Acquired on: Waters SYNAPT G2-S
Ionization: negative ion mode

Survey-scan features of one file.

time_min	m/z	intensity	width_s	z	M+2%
0.87	187.072	3.6e3	4	-	-
0.87	156.030	1.7e3	4	-	-
0.87	381.032	1.5e3	3	-	-
0.87	290.088	1.4e3	9	-	-
0.87	206.971	9.9e2	7	-	-
0.87	267.110	5.4e2	4	-	-
0.87	315.034	2.8e2	8	-	-
0.89	111.019	4.5e3	4	-	-
0.89	210.044	4.4e3	8	-	-
0.89	145.014	2.5e3	4	-	-
0.89	127.039	2.3e3	4	-	-
0.89	189.981	1.6e3	5	-	-
0.89	145.025	1.5e3	4	-	-
0.89	206.013	1.3e3	5	-	-
0.89	182.996	1.1e3	4	-	-
0.89	195.051	1.0e3	4	-	-
0.89	611.047	7.8e2	6	-	-
0.89	337.077	6.3e2	5	-	-
0.89	261.006	5.8e2	6	-	-
0.89	184.958	4.8e2	10	-	-
0.89	531.210	3.9e2	8	-	-
0.89	186.040	3.5e2	5	-	-
0.89	279.072	3.2e2	5	-	-
0.91	124.040	4.1e3	3	-	-
0.91	389.109	3.4e3	3	-	-
0.91	329.088	2.7e3	4	-	-
0.91	160.061	2.4e3	6	-	-
0.91	191.001	1.9e3	4	-	-
0.91	130.050	1.5e3	6	-	-
0.91	268.050	1.5e3	6	-	-
0.91	220.988	1.5e3	3	-	-
0.91	218.012	1.4e3	4	-	-
0.91	206.049	1.2e3	5	-	-
0.91	173.056	9.7e2	5	-	-
0.91	367.033	9.1e2	8	-	-
0.91	279.018	8.6e2	9	-	-
0.91	216.051	8.0e2	6	-	-
0.91	111.045	7.9e2	6	-	-
0.91	184.986	7.2e2	7	-	-
0.91	181.016	6.7e2	6	-	-
